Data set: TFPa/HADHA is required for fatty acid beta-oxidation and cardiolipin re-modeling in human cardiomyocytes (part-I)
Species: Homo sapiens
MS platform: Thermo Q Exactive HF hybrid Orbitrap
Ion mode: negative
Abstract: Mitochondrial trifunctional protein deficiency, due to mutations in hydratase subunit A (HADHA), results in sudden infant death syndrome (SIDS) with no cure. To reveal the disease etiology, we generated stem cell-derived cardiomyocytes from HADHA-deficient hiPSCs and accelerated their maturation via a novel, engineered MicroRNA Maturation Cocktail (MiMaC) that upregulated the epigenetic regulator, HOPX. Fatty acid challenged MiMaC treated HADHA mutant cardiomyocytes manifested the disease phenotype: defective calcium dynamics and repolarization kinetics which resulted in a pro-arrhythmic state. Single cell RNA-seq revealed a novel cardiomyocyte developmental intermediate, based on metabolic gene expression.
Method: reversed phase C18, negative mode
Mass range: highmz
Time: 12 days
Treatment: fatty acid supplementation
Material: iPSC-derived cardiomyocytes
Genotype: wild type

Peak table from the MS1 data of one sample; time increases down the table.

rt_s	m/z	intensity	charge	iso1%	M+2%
266	1213.746	8.6e4	-	-	-
266	1740.081	7.3e4	1	100	-
266	1536.028	1.7e4	-	-	-
266	1768.075	1.2e5	-	-	-
266	1772.563	9.6e4	1	149	-
266	1772.651	8.1e4	1	75	-
266	1758.104	5.7e4	-	-	-
266	1773.733	1.0e5	-	-	-
266	1523.051	2.1e4	-	-	-
267	1759.119	4.7e4	-	-	-
267	1872.073	4.2e4	-	-	-
267	1394.295	4.0e4	2	127	-
267	1631.042	3.4e4	-	-	-
267	1760.106	2.0e4	-	-	-
268	1764.164	4.7e4	1	44	-
268	1820.101	4.5e4	1	91	-
268	1447.012	2.8e4	-	-	-
268	1879.081	1.8e4	-	-	-
268	1253.774	1.7e4	-	-	-
268	1855.097	1.7e4	-	-	-
268	1735.033	2.3e4	1	90	-
268	1483.007	2.2e4	-	-	-
268	1277.810	1.2e5	1	64	29
268	1656.051	9.0e4	1	90	-
268	1662.101	8.2e4	-	-	-
268	1741.046	5.2e4	1	95	-
268	1251.765	4.3e4	-	-	-
268	1311.778	1.9e4	1	79	-
268	1717.136	1.8e4	1	97	-
268	1396.297	1.7e4	2	100	-
269	1529.084	6.8e4	1	88	-
269	1540.058	4.7e4	1	83	-
269	1257.783	3.6e4	1	65	-
269	1522.047	2.6e4	-	-	-
269	1466.086	2.4e4	1	91	55
269	1479.978	2.2e4	-	-	-
269	1479.062	1.8e4	1	96	-
269	1506.083	1.8e4	1	45	-
269	1591.077	1.2e5	-	-	-
269	1572.047	1.0e5	1	98	-
269	1509.037	9.9e4	-	-	-
269	1645.035	9.5e4	-	-	-
269	1527.064	5.7e4	-	-	-
269	1644.032	5.0e4	-	-	-
269	1670.138	3.9e4	-	-	-
269	1580.107	2.8e4	-	-	-
269	1690.139	2.7e4	-	-	-
269	1485.014	2.3e4	-	-	-
269	1739.152	1.8e4	-	-	-
269	1360.920	3.4e4	1	88	-
269	1589.063	7.9e4	-	-	-
269	1420.994	3.3e4	1	122	75
270	1510.041	9.5e4	1	64	-
270	1528.067	6.4e4	-	-	-
270	1517.061	3.8e4	-	-	-
270	1518.028	3.2e4	-	-	-
270	1728.120	3.0e4	-	-	-
270	1484.007	1.7e4	-	-	-
270	1225.782	4.1e4	1	66	-
270	1711.017	2.0e4	-	-	-
270	1581.029	9.6e4	-	-	-
270	1503.064	8.8e4	1	98	49
270	1644.113	8.7e4	-	-	-
270	1666.116	4.0e4	-	-	-
270	1604.013	3.1e4	-	-	-
270	1531.008	2.0e4	-	-	-
270	1614.078	1.1e5	-	-	-
270	1664.103	4.8e4	-	-	-
270	1251.791	3.1e4	1	70	-
270	1512.039	3.0e4	1	44	-
270	1519.028	3.0e4	-	-	-
270	1301.025	2.0e4	-	-	-
270	1362.926	1.8e4	-	-	-
270	1419.991	3.4e4	-	-	-
271	1632.054	8.5e4	1	98	-
271	1743.061	5.8e4	-	-	-
271	1603.009	3.2e4	-	-	-
271	1394.057	2.0e4	1	97	-
271	1686.017	1.9e4	1	89	95
271	1486.020	1.7e4	-	-	-
271	1607.047	9.4e4	-	-	-
271	1771.195	7.4e4	1	83	34
271	1717.041	4.7e4	1	144	-
271	1516.057	3.5e4	-	-	-
271	1629.031	3.1e4	1	95	58
271	1714.023	2.6e4	1	104	74
271	1767.067	2.3e4	-	-	-
271	1712.027	2.0e4	-	-	-
271	1605.020	1.7e4	-	-	-
271	1885.216	8.2e4	1	96	54
271	1745.078	7.7e4	1	147	-
271	1834.196	7.5e4	1	101	56
271	1784.186	2.0e4	1	85	47
271	1654.068	1.7e4	-	-	-
271	1909.218	3.8e4	1	106	79
271	1856.182	3.5e4	1	99	78
271	1860.213	7.9e4	1	112	69
271	1692.030	4.7e4	1	113	91
271	1882.196	3.9e4	1	114	66
271	1595.103	3.2e4	-	-	-
